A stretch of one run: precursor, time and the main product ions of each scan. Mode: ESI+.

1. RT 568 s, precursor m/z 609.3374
609.335 (100), 607.521 (4), 607.446 (8), 607.377 (6), 607.319 (8), 607.067 (3), 560.845 (3), 501.228 (4), 484.950 (3), 481.221 (3), 445.014 (3), 407.202 (3), 393.287 (4), 391.233 (3), 363.178 (6), 359.215 (3), 334.233 (3), 309.147 (3), 291.187 (4), 285.887 (3), 267.116 (5), 222.952 (3), 209.058 (3), 201.024 (3), 182.067 (4), 139.051 (3), 123.015 (3), 80.916 (7)

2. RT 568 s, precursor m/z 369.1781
369.180 (100), 367.165 (72), 352.309 (13), 311.173 (17), 295.142 (16), 241.037 (13), 237.096 (50), 235.154 (13), 235.120 (23), 223.112 (14), 213.099 (13), 209.059 (13), 202.954 (16), 195.081 (14), 191.058 (13), 183.044 (23), 181.059 (19), 177.074 (22), 176.015 (13), 145.094 (14), 143.106 (16), 137.071 (15), 137.032 (32), 132.963 (16), 123.015 (28), 121.074 (14), 115.047 (24), 82.914 (25)

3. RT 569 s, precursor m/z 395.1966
393.342 (12), 393.289 (50), 393.209 (100), 393.062 (13), 336.221 (12), 335.224 (17), 327.124 (12), 307.142 (12), 293.118 (23), 293.080 (14), 267.105 (17), 237.140 (18), 237.098 (14), 227.070 (12), 226.939 (23), 221.131 (13), 220.091 (13), 211.074 (18), 209.057 (14), 205.069 (15), 205.021 (17), 191.048 (26), 184.868 (13), 167.903 (16), 137.032 (13), 123.016 (18), 110.977 (13), 90.946 (18)

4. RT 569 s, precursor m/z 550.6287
550.626 (100), 548.230 (1), 547.511 (1), 547.272 (1), 513.507 (1), 493.242 (1), 491.066 (1), 485.238 (1), 466.253 (1), 417.030 (1), 415.134 (1), 389.255 (1), 323.137 (1), 309.113 (1), 307.144 (1), 299.336 (2), 298.335 (12), 296.322 (1), 293.144 (1), 281.127 (1), 271.080 (1), 247.912 (1), 188.992 (1), 181.065 (1), 178.944 (1), 177.068 (1), 170.946 (1), 160.988 (1)

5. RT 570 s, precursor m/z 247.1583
206.132 (3), 201.123 (1), 177.104 (1), 162.011 (2), 148.063 (12), 125.955 (1), 125.062 (7), 124.061 (100), 124.031 (1), 83.031 (2), 80.917 (6)

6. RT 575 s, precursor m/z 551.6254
551.630 (100), 549.931 (1), 549.368 (2), 549.309 (2), 549.270 (2), 548.642 (2), 548.388 (2), 548.344 (2), 548.313 (1), 493.244 (1), 364.194 (1), 349.150 (2), 321.157 (2), 314.171 (1), 299.337 (4), 298.336 (18), 297.115 (2), 296.317 (1), 295.101 (2), 217.100 (1), 197.065 (2), 123.052 (2)

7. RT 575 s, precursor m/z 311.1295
311.133 (100), 309.156 (55), 309.124 (60), 309.012 (8), 293.279 (15), 268.286 (8), 256.241 (7), 254.104 (9), 251.110 (10), 251.074 (11), 237.094 (24), 223.979 (11), 223.080 (8), 195.075 (11), 194.069 (12), 184.193 (14), 181.065 (10), 165.034 (9), 163.054 (14), 140.952 (9), 140.878 (10), 124.996 (15), 124.018 (10), 123.014 (24), 114.060 (8), 109.075 (14), 83.053 (13), 80.913 (8)

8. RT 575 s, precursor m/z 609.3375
609.340 (100), 607.487 (4), 607.418 (7), 607.354 (10), 607.308 (8), 543.093 (4), 523.218 (3), 421.248 (4), 376.305 (3), 323.165 (4), 314.160 (3), 296.139 (4), 295.106 (4), 291.142 (3), 256.095 (3), 250.098 (3), 239.073 (3), 236.081 (4), 221.094 (4), 211.000 (4), 203.088 (5), 186.845 (5), 181.069 (4), 137.032 (4), 124.025 (5), 123.023 (4), 95.021 (4), 80.917 (5)

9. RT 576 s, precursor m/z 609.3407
609.338 (100), 607.409 (6), 607.338 (9), 607.134 (4), 571.061 (3), 563.385 (3), 549.238 (5), 437.206 (4), 423.209 (3), 393.227 (4), 332.946 (4), 325.202 (4), 322.158 (4), 312.119 (4), 310.298 (5), 289.137 (4), 283.115 (6), 277.013 (4), 250.113 (3), 240.988 (3), 235.078 (4), 181.053 (4), 179.048 (4), 165.029 (3), 161.115 (4), 132.075 (4), 123.016 (8), 102.983 (4)

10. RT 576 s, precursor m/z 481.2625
479.271 (100), 478.239 (61), 427.195 (49), 413.312 (39), 412.924 (44), 393.215 (38), 349.218 (39), 349.144 (45), 333.186 (43), 321.115 (38), 311.112 (63), 307.132 (45), 295.136 (38), 293.081 (56), 287.088 (37), 269.140 (39), 256.111 (39), 239.076 (39), 237.096 (61), 235.108 (39), 226.939 (76), 209.052 (39), 195.080 (50), 173.114 (39), 147.990 (45), 123.019 (94), 120.939 (38), 75.012 (39)

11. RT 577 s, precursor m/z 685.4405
685.433 (100), 683.563 (5), 683.333 (7), 621.554 (8), 531.475 (6), 523.251 (5), 519.233 (5), 457.231 (6), 408.299 (5), 407.321 (6), 407.287 (6), 395.157 (5), 367.203 (5), 367.165 (7), 335.129 (7), 334.980 (5), 311.134 (8), 305.122 (5), 289.056 (7), 251.072 (6), 241.034 (6), 221.101 (9), 209.062 (6), 191.039 (5), 181.067 (6), 165.034 (9), 164.059 (11), 123.017 (9)

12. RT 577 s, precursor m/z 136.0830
122.063 (100), 121.061 (94), 104.032 (80)

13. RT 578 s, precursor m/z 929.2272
929.236 (100), 927.540 (11), 926.726 (12), 925.579 (12), 742.694 (12), 701.903 (13), 675.521 (10), 619.373 (15), 590.303 (11), 553.283 (12), 549.309 (12), 496.137 (11), 394.996 (12), 372.091 (21), 367.173 (12), 357.049 (13), 355.066 (20), 282.041 (12), 277.125 (10), 266.983 (13), 265.128 (11), 223.048 (21), 192.921 (12), 191.003 (10), 162.006 (12), 149.020 (12), 124.056 (11), 91.025 (11)

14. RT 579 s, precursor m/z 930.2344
930.234 (100), 927.719 (13), 926.274 (10), 925.904 (10), 921.451 (15), 893.437 (11), 871.349 (10), 766.981 (10), 733.553 (10), 700.984 (11), 596.449 (11), 581.443 (11), 579.940 (11), 434.996 (11), 429.084 (13), 371.083 (10), 356.058 (17), 355.055 (23), 353.182 (11), 297.125 (15), 284.991 (18), 195.079 (14), 195.046 (13), 179.044 (11), 175.983 (14), 161.039 (10), 149.021 (19), 123.012 (10)

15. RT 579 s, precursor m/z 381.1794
381.181 (100), 379.197 (35), 379.161 (32), 361.160 (15), 344.216 (11), 325.144 (17), 323.143 (21), 321.161 (16), 321.124 (9), 319.140 (12), 307.143 (8), 297.124 (13), 295.149 (10), 293.123 (11), 291.100 (9), 277.166 (9), 275.111 (9), 267.105 (13), 233.067 (8), 231.037 (9), 214.906 (9), 193.064 (9), 192.090 (9), 181.075 (10), 179.082 (9), 163.052 (9), 107.936 (8), 97.036 (11)

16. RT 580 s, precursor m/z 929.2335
929.232 (100), 927.250 (5), 926.281 (5), 766.977 (6), 539.043 (5), 446.115 (8), 431.075 (7), 429.083 (7), 385.214 (5), 373.087 (12), 372.095 (17), 371.095 (10), 370.226 (5), 358.996 (5), 356.063 (7), 355.062 (22), 343.004 (7), 341.005 (11), 301.069 (5), 300.060 (8), 299.049 (9), 287.001 (6), 284.121 (5), 282.051 (8), 225.024 (7), 207.018 (6), 147.043 (6), 75.015 (5)

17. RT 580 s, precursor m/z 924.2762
924.283 (19), 879.223 (13), 519.131 (27), 446.110 (29), 445.113 (52), 429.081 (36), 373.083 (32), 372.100 (36), 371.092 (71), 359.017 (16), 357.055 (25), 356.064 (19), 355.061 (100), 341.003 (46), 326.970 (14), 324.974 (18), 299.051 (21), 284.998 (37), 282.041 (32), 281.037 (33), 281.007 (15), 275.104 (13), 266.986 (54), 251.954 (18), 225.027 (21), 223.043 (16), 149.018 (14), 123.016 (14)

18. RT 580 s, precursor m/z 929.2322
929.233 (100), 927.654 (5), 926.858 (5), 926.324 (5), 926.274 (9), 553.270 (5), 455.222 (5), 449.217 (5), 445.116 (6), 432.082 (5), 430.087 (5), 429.083 (6), 374.096 (6), 373.090 (11), 372.088 (10), 371.092 (25), 359.010 (5), 357.063 (8), 355.060 (18), 341.014 (7), 323.141 (5), 312.140 (5), 299.049 (7), 283.034 (6), 282.039 (9), 226.027 (5), 207.018 (4), 179.044 (4)

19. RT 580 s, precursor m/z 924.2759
924.274 (19), 889.253 (16), 446.106 (18), 445.116 (17), 429.081 (38), 374.086 (13), 373.094 (20), 372.092 (18), 371.094 (100), 360.021 (23), 359.013 (16), 357.058 (14), 356.059 (22), 355.322 (14), 355.056 (83), 341.001 (18), 299.050 (36), 285.006 (17), 283.037 (20), 281.039 (32), 267.988 (14), 266.984 (23), 250.949 (14), 239.076 (16), 225.027 (21), 223.047 (19), 149.023 (36), 123.017 (18)

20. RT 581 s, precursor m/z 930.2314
930.232 (100), 927.600 (10), 927.323 (7), 927.275 (6), 926.882 (5), 862.868 (5), 575.069 (10), 571.262 (5), 447.280 (6), 431.249 (5), 429.085 (6), 424.226 (5), 397.182 (9), 374.091 (5), 373.095 (7), 372.093 (9), 357.059 (11), 355.062 (12), 346.151 (6), 341.150 (8), 322.121 (5), 318.840 (5), 266.987 (6), 254.137 (5), 193.072 (6), 189.038 (5), 181.064 (6), 150.019 (5)

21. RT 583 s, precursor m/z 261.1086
217.103 (63), 205.070 (41), 187.015 (42), 175.055 (49), 165.069 (54), 163.079 (100), 162.977 (34), 147.974 (68), 138.079 (42), 107.943 (56), 90.948 (95)

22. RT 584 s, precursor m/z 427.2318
425.280 (15), 425.207 (100), 425.171 (69), 387.151 (14), 371.214 (14), 371.181 (18), 369.198 (18), 361.185 (17), 351.165 (30), 341.119 (14), 338.192 (18), 313.148 (27), 302.072 (14), 279.193 (14), 277.134 (14), 257.023 (17), 256.110 (17), 253.126 (14), 237.090 (35), 207.002 (14), 198.076 (16), 193.104 (18), 181.105 (17), 179.082 (17), 171.081 (19), 164.992 (14), 142.065 (17), 123.015 (26)

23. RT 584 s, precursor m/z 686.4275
684.560 (53), 683.609 (54), 683.549 (48), 683.394 (55), 629.294 (48), 625.338 (55), 591.296 (56), 565.294 (43), 525.174 (46), 467.197 (49), 459.118 (45), 385.172 (77), 362.148 (52), 359.065 (46), 353.145 (54), 333.202 (48), 329.142 (72), 311.138 (56), 310.829 (47), 307.141 (53), 288.959 (52), 267.112 (55), 211.074 (100), 209.108 (47), 198.948 (45), 191.009 (81), 181.065 (56), 136.985 (51)

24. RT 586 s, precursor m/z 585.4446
585.452 (100), 583.545 (9), 583.466 (7), 583.349 (19), 582.657 (9), 582.412 (8), 503.285 (7), 499.340 (7), 419.134 (7), 392.053 (7), 370.141 (7), 341.153 (7), 319.173 (8), 311.130 (13), 296.245 (7), 282.122 (8), 272.949 (8), 247.918 (7), 231.929 (13), 228.990 (8), 223.077 (10), 220.089 (8), 191.009 (15), 181.071 (8), 179.047 (9), 158.946 (7), 123.015 (7), 107.940 (9)

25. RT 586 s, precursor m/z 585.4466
585.447 (100), 583.463 (7), 583.340 (7), 583.284 (13), 582.328 (10), 530.391 (6), 529.495 (4), 511.245 (5), 499.249 (4), 471.220 (5), 397.181 (6), 393.211 (6), 359.217 (4), 358.085 (5), 337.152 (5), 337.121 (5), 329.154 (4), 295.140 (5), 269.118 (5), 226.942 (5), 223.079 (4), 209.059 (8), 197.060 (7), 193.065 (4), 179.088 (5), 150.056 (5), 126.008 (5), 123.017 (6)

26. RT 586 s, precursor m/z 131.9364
131.937 (81), 124.845 (3), 122.941 (7), 121.940 (100), 115.023 (6), 103.928 (10), 86.067 (13)

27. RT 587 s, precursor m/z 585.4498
585.449 (100), 583.429 (5), 583.369 (5), 583.307 (16), 583.258 (7), 582.595 (4), 582.328 (7), 530.385 (3), 526.934 (4), 516.805 (4), 497.230 (4), 467.182 (3), 423.285 (3), 415.197 (3), 391.269 (4), 385.137 (3), 380.132 (3), 359.204 (3), 352.879 (6), 324.136 (4), 297.117 (3), 275.141 (6), 265.094 (4), 216.978 (3), 190.882 (3), 169.058 (3), 139.051 (5), 123.017 (7)

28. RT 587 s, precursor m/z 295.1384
295.142 (100), 293.154 (18), 293.129 (30), 254.273 (15), 252.971 (9), 247.042 (9), 239.091 (15), 237.096 (49), 236.121 (8), 235.081 (12), 223.079 (8), 221.103 (14), 221.065 (10), 211.930 (8), 208.075 (9), 195.078 (15), 195.042 (9), 182.097 (9), 179.091 (8), 179.047 (23), 177.067 (17), 158.943 (21), 155.047 (8), 135.983 (8), 124.061 (9), 123.015 (17), 90.946 (19), 80.918 (13)

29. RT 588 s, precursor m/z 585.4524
585.448 (100), 583.480 (21), 583.383 (23), 583.321 (40), 520.262 (11), 515.362 (11), 355.159 (15), 353.179 (13), 346.858 (11), 341.200 (10), 311.205 (13), 300.789 (12), 292.045 (11), 273.094 (11), 270.869 (12), 257.028 (14), 241.991 (13), 237.094 (23), 223.082 (14), 216.901 (12), 196.994 (10), 195.079 (25), 195.047 (11), 181.018 (10), 136.059 (14), 135.017 (12), 133.974 (15), 123.016 (17)

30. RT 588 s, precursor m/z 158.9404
144.959 (5), 90.947 (100)

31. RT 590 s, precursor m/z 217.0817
173.031 (7), 153.087 (10), 121.075 (8), 90.947 (35), 82.916 (10), 80.916 (100)

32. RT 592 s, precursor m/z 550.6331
550.627 (100), 548.609 (1), 548.319 (1), 547.253 (1), 496.269 (1), 407.218 (1), 373.236 (1), 351.143 (1), 323.136 (1), 299.335 (2), 298.332 (10), 296.322 (1), 267.103 (1), 223.083 (1), 181.064 (1), 123.017 (1), 107.942 (1), 81.006 (1)

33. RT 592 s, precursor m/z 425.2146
425.211 (100), 423.298 (14), 423.225 (57), 423.192 (44), 355.177 (12), 355.151 (12), 335.173 (12), 322.005 (13), 321.143 (11), 296.130 (13), 293.129 (12), 290.083 (11), 283.104 (21), 281.054 (13), 267.142 (12), 265.123 (12), 251.111 (21), 233.097 (15), 223.082 (19), 195.020 (15), 191.003 (14), 190.953 (12), 189.062 (13), 152.060 (11), 137.029 (15), 83.057 (11), 80.920 (18), 76.954 (12)

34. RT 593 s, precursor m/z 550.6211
550.627 (100), 548.613 (1), 548.431 (1), 547.538 (1), 547.424 (1), 463.260 (1), 299.335 (2), 298.335 (7), 283.101 (1), 237.092 (1), 226.930 (1), 223.078 (1), 191.049 (1), 124.061 (1), 123.013 (1)

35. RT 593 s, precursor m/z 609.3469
609.340 (100), 607.374 (4), 607.320 (7), 607.277 (4), 606.438 (4), 493.197 (3), 473.092 (3), 444.112 (3), 438.232 (4), 424.208 (3), 416.157 (3), 349.159 (3), 337.118 (3), 335.137 (3), 323.141 (3), 297.198 (3), 295.140 (5), 293.035 (3), 291.136 (3), 251.112 (3), 233.007 (3), 223.070 (4), 221.068 (3), 211.078 (4), 193.101 (3), 158.949 (5), 132.962 (3), 80.920 (3)

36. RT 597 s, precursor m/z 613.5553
613.554 (78), 611.503 (11), 611.340 (71), 611.268 (14), 610.340 (100), 567.251 (15), 523.289 (12), 481.243 (14), 408.263 (10), 404.967 (11), 351.132 (13), 341.185 (16), 326.887 (11), 325.154 (19), 321.182 (11), 309.158 (12), 301.112 (10), 295.134 (14), 295.099 (18), 247.012 (10), 241.090 (10), 204.037 (10), 191.008 (10), 150.048 (10), 149.086 (10), 136.026 (10), 125.003 (11), 123.020 (17)

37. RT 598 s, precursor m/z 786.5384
786.535 (8), 783.414 (6), 664.461 (7), 663.450 (23), 607.386 (7), 572.915 (5), 551.337 (7), 530.277 (5), 495.270 (13), 492.951 (6), 381.166 (6), 359.161 (8), 327.065 (7), 255.105 (8), 249.133 (8), 237.091 (5), 226.934 (7), 223.083 (6), 218.033 (7), 216.902 (7), 197.054 (5), 191.009 (13), 184.876 (5), 133.080 (5), 125.064 (8), 124.062 (68), 122.070 (100), 75.011 (5)

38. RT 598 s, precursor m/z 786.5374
786.542 (13), 784.674 (10), 783.628 (7), 782.791 (6), 782.676 (8), 774.500 (6), 717.965 (7), 663.448 (34), 607.408 (15), 551.328 (21), 533.088 (6), 495.257 (9), 439.219 (15), 425.244 (9), 392.318 (6), 383.137 (6), 371.176 (7), 369.159 (6), 335.208 (6), 307.139 (6), 251.030 (7), 210.974 (7), 193.037 (6), 192.051 (7), 189.996 (6), 183.039 (9), 124.061 (100), 122.071 (97)

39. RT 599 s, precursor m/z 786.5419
786.546 (3), 784.770 (5), 783.649 (7), 783.400 (4), 783.324 (3), 665.451 (5), 664.464 (8), 663.452 (29), 608.392 (7), 607.392 (9), 551.328 (16), 515.172 (3), 496.277 (6), 495.264 (15), 494.943 (4), 467.247 (3), 440.194 (3), 439.197 (4), 383.134 (4), 381.179 (4), 345.043 (3), 337.190 (3), 327.068 (9), 198.069 (3), 125.066 (5), 124.061 (77), 122.071 (100), 98.030 (4)

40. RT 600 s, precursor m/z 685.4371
685.437 (100)

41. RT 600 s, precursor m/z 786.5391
786.533 (9), 784.404 (5), 783.690 (3), 665.460 (5), 664.464 (11), 663.458 (25), 608.409 (6), 607.395 (6), 551.329 (11), 496.261 (3), 495.263 (13), 439.196 (8), 425.245 (2), 383.129 (7), 381.145 (3), 335.104 (3), 327.069 (6), 291.121 (3), 267.144 (3), 252.115 (3), 251.023 (3), 221.023 (2), 197.058 (4), 182.062 (3), 125.064 (8), 124.061 (100), 123.067 (3), 122.070 (95)

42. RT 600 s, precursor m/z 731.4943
731.493 (6), 729.630 (7), 729.371 (3), 728.637 (2), 691.301 (2), 689.436 (3), 688.446 (31), 687.445 (100), 686.440 (52), 685.429 (4), 675.747 (2), 663.457 (5), 632.664 (2), 579.077 (2), 551.325 (2), 489.417 (3), 369.211 (2), 331.706 (2), 317.160 (2), 297.109 (3), 277.163 (3), 271.113 (2), 240.114 (3), 237.132 (2), 191.010 (5), 170.944 (3), 131.963 (2), 122.069 (2)

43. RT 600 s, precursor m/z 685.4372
685.438 (100)

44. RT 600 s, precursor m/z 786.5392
786.538 (5), 784.732 (2), 784.686 (2), 783.647 (3), 665.461 (3), 664.462 (14), 663.454 (26), 661.025 (2), 608.391 (2), 607.397 (4), 552.325 (7), 551.327 (9), 496.264 (4), 495.272 (8), 483.228 (3), 467.129 (2), 439.198 (14), 381.187 (2), 340.191 (2), 327.064 (6), 311.131 (2), 233.016 (2), 207.126 (2), 179.049 (2), 125.066 (4), 124.061 (100), 123.074 (11), 122.070 (60)

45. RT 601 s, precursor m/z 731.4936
731.491 (6), 729.435 (3), 729.388 (3), 729.306 (2), 728.729 (2), 728.485 (2), 689.986 (2), 689.450 (6), 688.445 (17), 688.357 (2), 687.443 (100), 686.440 (55), 685.440 (2), 562.917 (2), 552.090 (2), 551.338 (2), 496.279 (2), 495.264 (2), 439.199 (3), 436.193 (2), 409.232 (2), 395.004 (2), 323.135 (2), 322.144 (2), 255.105 (2), 251.117 (3), 203.165 (2), 124.060 (2)

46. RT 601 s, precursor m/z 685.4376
685.437 (100)

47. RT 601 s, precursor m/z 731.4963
731.500 (11), 729.456 (3), 729.400 (2), 728.385 (3), 728.344 (2), 727.933 (2), 689.461 (2), 688.446 (18), 687.445 (100), 687.359 (2), 686.947 (2), 686.441 (49), 685.445 (4), 589.295 (2), 443.231 (2), 439.192 (2), 407.241 (2), 391.039 (2), 383.134 (3), 333.192 (2), 327.067 (2), 322.165 (3), 321.205 (2), 321.128 (2), 226.935 (2), 207.083 (2), 195.036 (2), 123.014 (2)

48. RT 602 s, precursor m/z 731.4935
731.500 (18), 729.459 (4), 729.368 (9), 728.668 (4), 706.482 (3), 689.450 (8), 688.451 (28), 687.644 (4), 687.443 (100), 686.440 (76), 685.440 (5), 663.449 (5), 519.258 (3), 495.264 (4), 463.234 (4), 439.202 (4), 433.282 (3), 401.168 (3), 309.164 (3), 293.685 (3), 267.112 (3), 267.075 (3), 218.908 (3), 209.050 (3), 175.017 (3), 170.944 (3), 132.962 (4), 80.915 (3)

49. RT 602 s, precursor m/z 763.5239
761.612 (10), 761.538 (15), 761.397 (20), 760.625 (18), 700.598 (10), 674.461 (10), 639.235 (10), 595.276 (10), 495.266 (13), 477.142 (13), 455.232 (11), 448.458 (10), 431.232 (11), 400.269 (15), 341.143 (16), 339.085 (10), 337.146 (18), 311.075 (15), 293.124 (10), 257.030 (10), 249.052 (19), 200.941 (16), 190.954 (11), 177.070 (12), 123.088 (10), 102.099 (40), 101.043 (100), 80.916 (10)

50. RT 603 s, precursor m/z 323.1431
321.231 (27), 321.160 (100), 321.129 (52), 321.092 (34), 303.117 (27), 275.066 (22), 267.108 (33), 263.098 (30), 259.115 (22), 249.098 (28), 238.100 (23), 237.095 (54), 235.116 (28), 215.069 (28), 211.076 (22), 209.050 (26), 207.074 (23), 181.063 (26), 179.048 (32), 178.075 (44), 157.062 (28), 144.998 (24), 140.963 (22), 139.052 (28), 126.949 (23), 110.976 (21), 108.133 (24), 90.946 (25)

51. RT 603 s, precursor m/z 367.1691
367.169 (100), 365.186 (86), 365.133 (30), 364.967 (9), 331.023 (11), 320.134 (9), 311.175 (9), 307.179 (10), 307.146 (9), 295.129 (11), 293.120 (11), 279.106 (9), 265.123 (9), 263.178 (9), 251.117 (12), 237.093 (14), 223.075 (15), 221.072 (10), 197.066 (20), 181.068 (17), 178.079 (12), 177.071 (22), 176.102 (10), 164.069 (10), 162.064 (15), 124.020 (16), 123.017 (12), 121.035 (14)

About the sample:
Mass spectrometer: maXis
Sample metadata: run type: standard
Study: 20200205 FecalKit LCMS Evaluation
MassIVE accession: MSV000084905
